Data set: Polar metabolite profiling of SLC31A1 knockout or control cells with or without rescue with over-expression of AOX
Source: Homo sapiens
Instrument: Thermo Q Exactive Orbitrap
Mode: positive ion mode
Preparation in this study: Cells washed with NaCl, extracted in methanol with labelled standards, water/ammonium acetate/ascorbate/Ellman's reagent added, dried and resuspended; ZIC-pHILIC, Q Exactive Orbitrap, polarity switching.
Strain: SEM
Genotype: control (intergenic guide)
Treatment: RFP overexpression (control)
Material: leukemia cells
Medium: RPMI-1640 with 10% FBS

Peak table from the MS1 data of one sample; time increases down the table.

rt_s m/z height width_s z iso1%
403 462.361 2.5e4 26 - -
405 129.102 2.5e5 121 - -
405 130.086 1.5e5 18 - -
405 157.134 1.0e5 18 - -
405 196.133 2.7e4 8 - -
406 557.991 2.6e4 15 - -
408 146.062 3.9e4 14 - -
408 184.144 3.8e4 9 - -
408 460.976 3.5e4 45 - -
408 120.070 3.1e4 14 - -
408 122.070 2.7e4 15 - -
408 125.107 2.7e4 18 - -
408 120.062 2.6e4 12 - -
409 335.015 6.7e4 60 - -
409 602.000 4.4e4 14 - -
409 496.938 4.1e4 21 - -
409 455.031 3.8e4 16 - -
411 501.002 8.3e4 43 1 30
411 302.243 3.2e4 33 - -
411 225.072 2.8e4 30 - -
411 286.248 2.6e4 48 - -
412 513.085 1.2e5 24 1 25
412 830.903 8.0e4 19 - -
412 90.547 7.7e4 21 - -
412 101.107 4.4e4 7 - -
412 874.893 3.5e4 17 - -
412 832.899 2.8e4 23 - -
412 164.007 2.7e4 7 - -
414 434.934 3.7e5 22 1 15
414 219.097 2.7e5 12 - -
414 206.077 2.7e5 24 - -
414 181.028 1.2e5 25 - -
414 167.048 8.6e4 27 - -
414 222.055 7.0e4 18 - -
414 227.103 5.8e4 9 - -
414 208.075 3.8e4 16 - -
415 273.072 2.1e5 9 - -
415 836.906 1.9e5 13 - -
415 164.092 9.7e4 18 - -
415 183.061 9.6e4 28 - -
415 479.186 8.0e4 16 - -
415 294.118 6.7e4 21 - -
415 224.088 4.8e4 31 - -
417 436.141 2.8e5 13 - -
417 317.085 2.7e5 10 - -
417 188.092 2.2e5 19 - -
417 277.055 2.0e5 15 - -
417 310.112 1.6e5 9 - -
417 201.087 1.4e5 21 - -
417 559.995 1.4e5 9 - -
417 276.107 1.2e5 12 - -
417 123.097 1.1e5 18 - -
417 258.108 1.1e5 6 - -
417 266.104 1.1e5 6 - -
417 302.086 9.5e4 55 - -
417 348.993 9.0e4 7 - -
417 205.118 8.9e4 16 - -
417 358.123 8.9e4 18 - -
417 245.076 8.3e4 10 - -
417 433.108 7.6e4 12 - -
417 205.082 6.5e4 9 - -
417 273.060 6.5e4 13 - -
417 852.880 5.8e4 12 - -
417 408.112 5.7e4 10 - -
417 299.037 5.6e4 13 - -
417 168.077 5.1e4 13 - -
417 258.097 4.2e4 6 - -
417 140.071 3.8e4 6 - -
417 153.066 3.5e4 110 - -
418 275.087 4.0e5 54 - -
418 182.048 3.5e5 10 - -
418 157.061 3.4e5 15 - -
418 401.069 3.2e5 16 - -
418 282.083 3.1e5 15 - -
418 190.107 3.0e5 55 - -
418 192.050 2.9e5 10 - -
418 305.086 2.6e5 15 - -
418 303.081 2.5e5 9 - -
418 345.080 2.4e5 79 - -
418 261.144 1.8e5 19 - -
418 315.070 1.7e5 25 - -
418 187.108 1.7e5 12 - -
418 276.071 1.7e5 9 - -
418 167.154 1.6e5 61 - -
418 146.081 1.6e5 24 - -
418 373.074 1.6e5 19 - -
418 194.048 1.5e5 16 - -
418 272.076 1.5e5 16 - -
418 191.103 1.5e5 15 - -
418 327.069 1.5e5 18 - -
418 538.005 1.3e5 16 - -
418 441.063 1.2e5 12 - -
418 431.078 1.1e5 9 - -
418 320.077 1.1e5 7 - -
418 361.075 1.1e5 16 - -
418 326.107 1.1e5 21 - -
418 347.057 1.1e5 13 - -
418 413.068 1.0e5 16 - -
418 343.063 1.0e5 12 - -
418 328.063 1.0e5 12 - -
